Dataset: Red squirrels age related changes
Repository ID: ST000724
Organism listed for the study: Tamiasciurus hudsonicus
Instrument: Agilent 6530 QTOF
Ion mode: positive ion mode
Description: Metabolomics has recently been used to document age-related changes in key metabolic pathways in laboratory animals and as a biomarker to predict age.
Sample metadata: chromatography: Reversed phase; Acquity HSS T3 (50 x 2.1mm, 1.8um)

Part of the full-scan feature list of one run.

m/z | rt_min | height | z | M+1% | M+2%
492.229 | 13.00 | 5.2e3 | 3 | 89 | -
479.580 | 13.00 | 3.8e3 | 3 | 84 | -
729.855 | 13.00 | 4.8e3 | 2 | 80 | -
497.553 | 13.00 | 3.2e3 | 3 | 74 | -
486.908 | 13.01 | 4.2e3 | 3 | 64 | -
302.233 | 13.01 | 3.0e3 | 1 | 22 | -
416.873 | 13.04 | 3.0e3 | 3 | 84 | -
704.398 | 13.11 | 3.1e3 | 1 | 55 | 13
657.349 | 13.15 | 5.4e3 | 2 | 84 | -
225.113 | 13.16 | 3.0e3 | - | - | -
683.957 | 13.20 | 3.5e3 | - | - | -
683.752 | 13.20 | 3.6e3 | - | - | -
591.318 | 13.21 | 9.5e3 | 1 | 39 | -
634.354 | 13.21 | 6.8e3 | 2 | 65 | -
269.139 | 13.22 | 3.8e3 | - | - | -
191.107 | 13.23 | 2.4e4 | 1 | 14 | 2
275.064 | 13.23 | 7.6e3 | - | - | -
138.034 | 13.23 | 6.5e3 | - | - | -
237.113 | 13.24 | 6.9e3 | - | - | -
291.032 | 13.24 | 3.5e3 | - | - | -
723.363 | 13.24 | 3.3e3 | 2 | 126 | -
205.123 | 13.25 | 2.1e4 | 1 | 16 | -
307.090 | 13.25 | 6.6e3 | - | - | -
159.117 | 13.25 | 4.6e3 | 1 | 19 | -
723.612 | 13.25 | 4.6e3 | 2 | 60 | -
222.149 | 13.25 | 3.7e3 | - | - | -
464.192 | 13.26 | 2.2e4 | 1 | 25 | 6
646.571 | 13.27 | 4.0e3 | 1 | 15 | -
646.323 | 13.28 | 3.3e3 | 2 | 111 | -
609.077 | 13.30 | 1.1e4 | 2 | 96 | -
609.826 | 13.30 | 5.8e3 | - | - | -
811.769 | 13.30 | 4.3e3 | 3 | 123 | -
609.327 | 13.30 | 1.4e4 | 2 | 38 | -
593.334 | 13.32 | 3.5e3 | 1 | 43 | -
177.127 | 13.38 | 5.8e3 | - | - | -
922.010 | 13.44 | 8.3e3 | - | - | -
236.129 | 13.45 | 3.6e3 | - | - | -
882.463 | 13.54 | 1.7e4 | 3 | 142 | -
361.202 | 13.60 | 7.6e3 | 1 | 25 | 6
149.004 | 13.60 | 3.1e3 | - | - | -
946.011 | 13.65 | 8.1e3 | 2 | 91 | -
483.246 | 13.65 | 5.4e3 | - | - | -
482.996 | 13.65 | 4.4e3 | 2 | 65 | -
347.161 | 13.67 | 1.4e4 | 1 | 21 | -
236.072 | 13.70 | 7.3e3 | - | - | -
214.090 | 13.70 | 7.0e3 | - | - | -
367.210 | 13.71 | 4.6e3 | - | - | -
656.007 | 13.73 | 3.1e3 | 3 | 74 | -
851.062 | 13.76 | 1.5e4 | 3 | 137 | -
858.392 | 13.76 | 6.2e3 | 3 | 143 | -
648.285 | 13.76 | 3.3e3 | 2 | 42 | -
889.614 | 13.77 | 2.1e4 | 1 | 12 | -
890.014 | 13.77 | 1.4e4 | - | - | -
889.217 | 13.77 | 6.6e3 | - | - | -
249.113 | 13.77 | 3.2e3 | - | - | -
889.813 | 13.78 | 1.9e4 | - | - | -
889.415 | 13.78 | 1.7e4 | 1 | 26 | -
741.346 | 13.78 | 9.7e3 | 3 | 104 | -
890.216 | 13.78 | 9.1e3 | - | - | -
741.844 | 13.78 | 7.4e3 | - | - | -
464.218 | 13.78 | 4.8e3 | 1 | 32 | -
249.110 | 13.78 | 3.5e3 | - | - | -
227.128 | 13.78 | 3.5e3 | 1 | 24 | -
741.180 | 13.78 | 3.3e3 | - | - | -
741.512 | 13.79 | 1.1e4 | - | - | -
728.870 | 13.82 | 9.0e3 | 2 | 47 | -
583.098 | 13.82 | 3.6e3 | 1 | 18 | -
583.695 | 13.82 | 3.0e3 | - | - | -
728.620 | 13.83 | 6.4e3 | 2 | 133 | -
583.296 | 13.83 | 6.1e3 | - | - | -
583.497 | 13.83 | 4.9e3 | - | - | -
622.017 | 13.86 | 3.5e3 | 3 | 89 | -
185.117 | 13.92 | 1.2e4 | 1 | 13 | -
226.113 | 13.92 | 3.6e3 | - | - | -
203.128 | 13.93 | 5.7e3 | 1 | 15 | -
678.604 | 13.97 | 4.3e3 | - | - | -
678.357 | 13.98 | 4.8e3 | 2 | 58 | -
385.200 | 14.04 | 2.1e4 | 1 | 21 | -
367.210 | 14.05 | 1.3e4 | 1 | 24 | -
671.678 | 14.10 | 4.4e3 | 3 | 136 | -
347.160 | 14.12 | 1.8e4 | - | - | -
689.839 | 14.18 | 1.3e4 | 2 | 46 | -
689.592 | 14.18 | 8.3e3 | 2 | 116 | -
565.257 | 14.18 | 3.3e3 | 1 | 31 | 13
919.113 | 14.19 | 3.4e3 | 3 | 168 | -
769.071 | 14.20 | 6.3e3 | 3 | 129 | -
315.135 | 14.22 | 5.3e3 | - | - | -
142.967 | 14.22 | 3.7e3 | - | - | -
755.785 | 14.23 | 6.4e3 | - | - | -
755.985 | 14.23 | 6.4e3 | - | - | -
756.383 | 14.23 | 3.0e3 | - | - | -
670.993 | 14.25 | 6.9e3 | 3 | 120 | -
756.185 | 14.25 | 5.5e3 | - | - | -
678.320 | 14.25 | 4.0e3 | 3 | 110 | -
217.086 | 14.26 | 5.6e3 | - | - | -
720.200 | 14.33 | 6.4e3 | - | - | -
720.401 | 14.33 | 3.8e3 | - | - | -
899.749 | 14.33 | 3.6e3 | - | - | -
719.801 | 14.34 | 9.2e3 | - | - | -
720.000 | 14.34 | 8.3e3 | - | - | -
241.142 | 14.34 | 6.2e3 | 1 | 13 | -
719.600 | 14.35 | 4.1e3 | 1 | 47 | -
209.116 | 14.35 | 3.2e3 | - | - | -
252.156 | 14.35 | 3.4e3 | - | - | -
277.106 | 14.39 | 4.1e3 | - | - | -
367.210 | 14.42 | 5.3e3 | - | - | -
858.596 | 14.43 | 2.2e4 | - | - | -
858.396 | 14.44 | 2.4e4 | 1 | 11 | -
858.197 | 14.44 | 2.0e4 | 1 | 24 | -
858.795 | 14.44 | 1.4e4 | - | - | -
858.996 | 14.44 | 8.9e3 | - | - | -
857.999 | 14.44 | 8.3e3 | - | - | -
287.126 | 14.44 | 6.9e3 | 1 | 17 | -
163.112 | 14.45 | 1.2e4 | 1 | 13 | -
265.144 | 14.45 | 1.0e4 | 1 | 15 | -
264.136 | 14.45 | 8.9e3 | - | - | -
263.129 | 14.45 | 4.3e3 | - | - | -
247.133 | 14.45 | 3.9e3 | - | - | -
151.075 | 14.45 | 3.0e3 | - | - | -
197.115 | 14.50 | 6.7e3 | 1 | 14 | -
261.111 | 14.52 | 9.2e3 | - | - | -
213.146 | 14.60 | 5.6e3 | - | - | -
314.232 | 14.60 | 3.3e3 | - | - | -
273.221 | 14.61 | 3.1e3 | - | - | -
315.134 | 14.64 | 7.0e3 | 1 | 25 | -
761.399 | 14.64 | 5.7e3 | 2 | 75 | -
214.179 | 14.66 | 3.0e3 | - | - | -
830.429 | 14.70 | 7.9e3 | 3 | 138 | -
837.755 | 14.70 | 4.5e3 | 3 | 126 | -
261.111 | 14.71 | 1.3e4 | 1 | 15 | -
182.117 | 14.73 | 5.4e3 | - | - | -
367.211 | 14.74 | 4.7e3 | 1 | 22 | 10
358.260 | 14.77 | 3.5e3 | 1 | 23 | -
149.022 | 14.80 | 1.1e4 | 1 | 10 | -
223.099 | 14.81 | 7.2e3 | - | - | -
191.164 | 14.81 | 6.9e3 | - | - | -
115.112 | 14.81 | 3.5e3 | - | - | -
59.050 | 14.82 | 4.6e3 | - | - | -
315.121 | 14.83 | 3.9e3 | - | - | -
192.139 | 14.85 | 9.0e3 | - | - | -
238.178 | 14.85 | 3.6e3 | - | - | -
216.195 | 14.85 | 3.1e3 | - | - | -
321.132 | 14.88 | 4.4e3 | - | - | -
167.014 | 14.92 | 5.7e3 | - | - | -
199.133 | 14.96 | 3.4e3 | - | - | -
221.118 | 14.97 | 4.0e3 | - | - | -
181.122 | 14.97 | 3.0e3 | - | - | -
790.684 | 15.01 | 5.5e3 | 2 | 59 | -
790.434 | 15.02 | 3.2e3 | 2 | 143 | -
239.127 | 15.09 | 3.0e3 | - | - | -
245.079 | 15.16 | 1.7e4 | - | - | -
177.057 | 15.16 | 5.9e3 | 1 | 14 | -
209.116 | 15.16 | 4.3e3 | - | - | -
223.100 | 15.17 | 3.6e3 | - | - | -
657.684 | 15.21 | 4.5e3 | 3 | 127 | -
347.188 | 15.21 | 4.1e3 | 1 | 23 | -
241.177 | 15.27 | 3.8e3 | - | - | -
868.955 | 15.29 | 4.9e3 | 2 | 58 | -
579.306 | 15.29 | 4.2e3 | 1 | 29 | -
695.363 | 15.30 | 1.6e4 | - | - | -
579.638 | 15.30 | 8.6e3 | 3 | 56 | -
694.964 | 15.30 | 8.4e3 | 1 | 54 | -
695.764 | 15.30 | 8.1e3 | - | - | -
315.123 | 15.30 | 4.7e3 | - | - | -
695.163 | 15.31 | 1.5e4 | 1 | 16 | -
695.563 | 15.31 | 1.5e4 | - | - | -
579.470 | 15.31 | 7.7e3 | 3 | 78 | -
868.703 | 15.31 | 5.2e3 | 2 | 83 | -
490.208 | 15.31 | 3.8e3 | - | - | -
301.075 | 15.35 | 5.9e3 | - | - | -
233.118 | 15.37 | 1.3e4 | 1 | 16 | -
272.208 | 15.43 | 3.0e3 | - | - | -
271.206 | 15.44 | 1.2e4 | 1 | 23 | -
180.136 | 15.44 | 1.1e4 | 1 | 13 | -
413.138 | 15.44 | 7.7e3 | 1 | 23 | -
489.174 | 15.45 | 5.4e3 | - | - | -
357.204 | 15.46 | 3.3e3 | 1 | 24 | -
271.065 | 15.46 | 4.7e3 | 1 | 23 | -
328.249 | 15.49 | 6.8e3 | 1 | 22 | -
219.138 | 15.51 | 8.5e3 | 1 | 18 | -
367.211 | 15.52 | 1.9e4 | 1 | 22 | -
201.047 | 15.56 | 3.8e3 | - | - | -
315.124 | 15.57 | 4.2e3 | - | - | -
149.017 | 15.58 | 3.7e3 | - | - | -
317.137 | 15.60 | 1.4e4 | 1 | 17 | -
167.025 | 15.60 | 5.8e3 | - | - | -
143.960 | 15.62 | 6.0e3 | - | - | -
821.433 | 15.63 | 7.7e3 | 2 | 83 | -
328.249 | 15.63 | 5.0e3 | 1 | 31 | -
423.172 | 15.63 | 3.9e3 | 1 | 20 | -
110.009 | 15.64 | 4.6e3 | - | - | -
149.007 | 15.66 | 3.1e3 | - | - | -
374.025 | 15.78 | 4.6e3 | 1 | 17 | -
663.743 | 15.78 | 4.5e3 | - | - | -
182.985 | 15.79 | 1.0e4 | 1 | 8 | -
664.143 | 15.79 | 9.0e3 | - | - | -
829.929 | 15.80 | 8.9e3 | 2 | 54 | -
663.942 | 15.80 | 8.8e3 | - | - | -
664.343 | 15.80 | 7.0e3 | - | - | -
829.679 | 15.81 | 8.1e3 | 2 | 89 | -
664.544 | 15.81 | 4.3e3 | - | - | -
829.428 | 15.81 | 4.1e3 | - | - | -
315.125 | 15.82 | 1.3e4 | 1 | 18 | -
127.112 | 15.82 | 3.4e3 | - | - | -
167.020 | 15.83 | 5.4e3 | - | - | -
247.131 | 15.86 | 5.3e3 | - | - | -
317.137 | 15.87 | 5.4e3 | 1 | 21 | -
149.017 | 15.87 | 3.4e3 | - | - | -
138.550 | 15.88 | 5.8e3 | - | - | -
181.086 | 15.89 | 1.3e4 | 1 | 14 | -
241.109 | 15.90 | 4.6e3 | - | - | -
160.544 | 15.90 | 4.4e3 | - | - | -
336.053 | 15.90 | 3.5e3 | - | - | -
230.094 | 15.92 | 1.3e4 | - | - | -
274.184 | 15.93 | 3.5e3 | - | - | -
185.097 | 15.95 | 1.7e4 | 1 | 16 | -
155.542 | 15.95 | 1.6e4 | 2 | 19 | -
248.130 | 15.95 | 7.1e3 | - | - | -
135.029 | 15.95 | 7.0e3 | - | - | -
315.055 | 15.95 | 6.1e3 | - | - | -
367.076 | 15.95 | 6.0e3 | 1 | 26 | 43
326.048 | 15.95 | 6.0e3 | 1 | 24 | -
499.145 | 15.95 | 5.2e3 | 1 | 31 | -
250.077 | 15.95 | 4.7e3 | 2 | 39 | -
310.076 | 15.95 | 4.7e3 | 1 | 22 | -
275.068 | 15.95 | 3.4e3 | 1 | 26 | -
315.121 | 15.96 | 1.7e4 | 1 | 18 | -
127.112 | 15.96 | 4.0e3 | 1 | 16 | -
357.068 | 15.96 | 3.3e3 | 1 | 29 | -
237.147 | 15.97 | 3.2e3 | - | - | -
226.181 | 16.01 | 2.0e4 | 1 | 17 | -
371.241 | 16.03 | 6.6e3 | 1 | 25 | -
739.667 | 16.04 | 5.9e3 | - | - | -
317.137 | 16.04 | 4.5e3 | - | - | -
739.950 | 16.05 | 9.3e3 | - | - | -
862.944 | 16.06 | 1.0e4 | 3 | 86 | -
739.810 | 16.06 | 9.0e3 | - | - | -
862.778 | 16.06 | 7.6e3 | 3 | 148 | -
740.093 | 16.06 | 7.5e3 | - | - | -
740.234 | 16.06 | 5.2e3 | - | - | -
223.134 | 16.06 | 6.3e3 | - | - | -
245.116 | 16.06 | 5.4e3 | - | - | -
740.376 | 16.06 | 3.5e3 | - | - | -
207.137 | 16.14 | 3.4e3 | 1 | 20 | -
167.014 | 16.15 | 5.4e3 | 1 | 12 | -
274.184 | 16.21 | 4.2e3 | - | - | -
107.029 | 16.22 | 3.5e3 | - | - | -
259.132 | 16.26 | 3.3e3 | 1 | 19 | -
121.100 | 16.28 | 6.1e3 | 1 | 14 | -
250.178 | 16.31 | 1.4e4 | - | - | -
183.081 | 16.35 | 3.2e3 | - | - | -
344.244 | 16.36 | 1.1e4 | 1 | 18 | -
144.019 | 16.36 | 4.2e3 | - | - | -
519.200 | 16.36 | 3.7e3 | 1 | 34 | -
777.693 | 16.41 | 1.1e4 | 1 | 17 | -
317.137 | 16.41 | 6.2e3 | 1 | 24 | -
351.216 | 16.42 | 3.1e3 | - | - | -
371.240 | 16.44 | 3.7e3 | 1 | 22 | -
437.151 | 16.48 | 4.9e3 | 1 | 26 | 42
285.081 | 16.49 | 3.3e3 | 1 | 22 | 35
167.016 | 16.50 | 5.5e3 | - | - | -
330.264 | 16.52 | 5.3e3 | 1 | 25 | -
275.126 | 16.54 | 4.0e3 | 1 | 22 | -
211.131 | 16.54 | 4.0e3 | - | - | -
193.121 | 16.57 | 3.4e3 | - | - | -
121.100 | 16.59 | 5.4e3 | 1 | 16 | -
365.170 | 16.59 | 4.7e3 | 1 | 23 | -
167.106 | 16.59 | 3.3e3 | - | - | -
344.244 | 16.60 | 1.9e4 | 1 | 24 | 5
327.217 | 16.60 | 9.7e3 | 1 | 21 | 8
309.207 | 16.60 | 6.5e3 | 1 | 25 | 8
291.196 | 16.60 | 5.3e3 | 1 | 26 | -
409.164 | 16.64 | 2.1e4 | 1 | 25 | 5
387.182 | 16.65 | 1.3e4 | 1 | 28 | 6
404.208 | 16.65 | 6.5e3 | - | - | -
317.137 | 16.71 | 8.8e3 | - | - | -
299.140 | 16.71 | 4.6e3 | 1 | 28 | -
277.145 | 16.71 | 4.5e3 | - | - | -
253.141 | 16.72 | 5.0e3 | - | - | -
291.195 | 16.74 | 8.2e3 | 1 | 23 | 7
183.086 | 16.74 | 3.1e3 | - | - | -
327.217 | 16.75 | 1.2e4 | 1 | 20 | 7
344.244 | 16.75 | 8.9e3 | - | - | -
309.206 | 16.75 | 4.9e3 | - | - | -
271.093 | 16.75 | 4.1e3 | - | - | -
365.170 | 16.75 | 3.1e3 | - | - | -
342.264 | 16.76 | 6.3e3 | 1 | 23 | -
224.102 | 16.76 | 3.1e3 | - | - | -
194.118 | 16.78 | 4.3e3 | - | - | -
265.142 | 16.79 | 8.0e3 | 1 | 18 | -
225.149 | 16.79 | 4.0e3 | 1 | 19 | -
143.961 | 16.81 | 6.8e3 | - | - | -
142.966 | 16.86 | 5.4e3 | - | - | -
393.227 | 16.88 | 4.3e3 | - | - | -
743.385 | 16.90 | 4.9e3 | 2 | 89 | -
342.265 | 16.93 | 1.6e4 | 1 | 22 | -
299.144 | 16.93 | 3.5e3 | 1 | 18 | -
172.977 | 17.11 | 1.2e4 | - | - | -
257.174 | 17.17 | 3.8e3 | - | - | -
274.275 | 17.18 | 1.8e4 | 1 | 18 | 3
259.097 | 17.21 | 3.0e3 | 1 | 21 | -
276.199 | 17.26 | 3.8e3 | 1 | 28 | -
207.136 | 17.27 | 3.2e3 | - | - | -
415.156 | 17.28 | 3.5e3 | 1 | 32 | -
193.122 | 17.31 | 3.5e3 | - | - | -
143.961 | 17.33 | 6.9e3 | - | - | -
349.203 | 17.36 | 3.3e3 | 1 | 27 | -
371.187 | 17.36 | 3.1e3 | - | - | -
143.959 | 17.40 | 6.8e3 | - | - | -
370.089 | 17.41 | 4.0e3 | - | - | -
283.243 | 17.44 | 4.0e3 | - | - | -
253.145 | 17.44 | 3.2e3 | - | - | -
301.251 | 17.45 | 3.2e3 | 1 | 27 | -
300.200 | 17.46 | 1.1e4 | 1 | 24 | 9
289.217 | 17.46 | 3.5e3 | 1 | 25 | -
333.169 | 17.47 | 2.1e4 | 1 | 19 | -
230.249 | 17.47 | 1.1e4 | 1 | 17 | -
311.189 | 17.48 | 1.7e4 | 1 | 21 | 6
158.055 | 17.53 | 1.4e4 | 2 | 24 | -
149.060 | 17.53 | 1.1e4 | 1 | 17 | -
234.589 | 17.54 | 5.9e3 | - | - | -
217.085 | 17.54 | 5.5e3 | 1 | 17 | -
279.057 | 17.55 | 5.3e3 | 1 | 14 | -
234.591 | 17.55 | 4.8e3 | - | - | -
193.123 | 17.55 | 3.2e3 | - | - | -
317.175 | 17.59 | 4.9e3 | 1 | 23 | -
277.180 | 17.59 | 4.7e3 | - | - | -
249.148 | 17.59 | 3.1e3 | - | - | -
290.270 | 17.60 | 2.0e4 | 1 | 20 | 2
143.961 | 17.61 | 7.5e3 | - | - | -
186.985 | 17.61 | 3.1e3 | - | - | -
274.274 | 17.62 | 4.2e3 | 1 | 22 | -
334.296 | 17.67 | 4.5e3 | - | - | -
409.166 | 17.67 | 3.4e3 | 1 | 21 | -
97.969 | 17.67 | 5.9e3 | - | - | -
375.215 | 17.67 | 3.3e3 | 1 | 35 | -
331.249 | 17.70 | 2.1e4 | 1 | 21 | -
313.238 | 17.70 | 4.6e3 | 1 | 20 | -
185.102 | 17.70 | 4.1e3 | 2 | 23 | -
295.227 | 17.71 | 1.6e4 | 1 | 22 | -
812.673 | 17.71 | 6.8e3 | 2 | 102 | -
928.769 | 17.72 | 9.8e3 | 1 | 19 | -
813.043 | 17.72 | 8.9e3 | - | - | -
928.628 | 17.72 | 8.0e3 | - | - | -
815.662 | 17.72 | 3.9e3 | - | - | -
815.543 | 17.72 | 3.5e3 | 2 | 56 | -
928.911 | 17.72 | 1.1e4 | - | - | -
812.798 | 17.72 | 9.1e3 | 2 | 59 | -
172.169 | 17.72 | 8.1e3 | 1 | 17 | -
929.339 | 17.72 | 5.5e3 | - | - | -
929.474 | 17.72 | 3.6e3 | - | - | -
813.418 | 17.72 | 3.5e3 | - | - | -
812.919 | 17.73 | 9.5e3 | - | - | -
929.052 | 17.73 | 9.4e3 | - | - | -
929.190 | 17.73 | 7.1e3 | - | - | -
928.483 | 17.73 | 4.0e3 | - | - | -
812.549 | 17.73 | 3.7e3 | 1 | 59 | -
393.225 | 17.74 | 5.9e3 | 1 | 22 | -
815.793 | 17.74 | 3.9e3 | - | - | -
335.222 | 17.74 | 3.5e3 | 1 | 26 | -
932.044 | 17.74 | 3.2e3 | - | - | -
249.182 | 17.74 | 3.2e3 | - | - | -
303.122 | 17.75 | 3.0e3 | - | - | -
277.109 | 17.82 | 3.7e3 | - | - | -
158.998 | 17.83 | 1.1e4 | - | - | -
344.280 | 17.83 | 3.0e3 | 1 | 28 | -
317.177 | 17.84 | 5.0e3 | 1 | 22 | -
289.143 | 17.85 | 4.6e3 | - | - | -
430.317 | 17.85 | 3.3e3 | 1 | 28 | -
128.988 | 17.86 | 6.7e3 | - | - | -
205.616 | 17.86 | 3.6e3 | 2 | 27 | -
313.239 | 17.87 | 6.4e3 | 1 | 23 | -
185.104 | 17.87 | 4.5e3 | 2 | 16 | -
369.200 | 17.87 | 3.5e3 | 1 | 18 | -
432.312 | 17.93 | 1.5e4 | 1 | 33 | -
414.301 | 17.93 | 1.1e4 | 1 | 34 | 5
472.305 | 17.94 | 6.5e3 | 1 | 33 | -
940.772 | 17.94 | 4.8e3 | - | - | -
731.932 | 17.94 | 3.0e3 | - | - | -
823.548 | 17.95 | 3.4e3 | - | - | -
593.263 | 17.96 | 1.1e4 | 1 | 43 | 9
823.301 | 17.96 | 5.9e3 | - | - | -
940.492 | 17.96 | 3.7e3 | - | - | -
823.305 | 17.97 | 5.3e3 | - | - | -
823.053 | 17.97 | 4.7e3 | - | - | -
285.139 | 17.97 | 3.6e3 | - | - | -
941.051 | 17.97 | 3.3e3 | - | - | -
823.422 | 17.98 | 4.8e3 | - | - | -
731.823 | 17.98 | 3.4e3 | - | - | -
940.913 | 17.99 | 4.1e3 | - | - | -
221.151 | 17.99 | 3.5e3 | 1 | 18 | -
126.978 | 18.00 | 8.8e3 | - | - | -
143.960 | 18.00 | 7.8e3 | - | - | -
823.177 | 18.00 | 6.1e3 | - | - | -
940.626 | 18.00 | 5.3e3 | - | - | -
143.993 | 18.01 | 3.2e3 | - | - | -
393.226 | 18.03 | 3.8e3 | 1 | 23 | -
519.330 | 18.04 | 6.2e3 | 1 | 34 | -
409.258 | 18.04 | 4.9e3 | 1 | 28 | -
479.336 | 18.04 | 4.3e3 | 1 | 33 | -
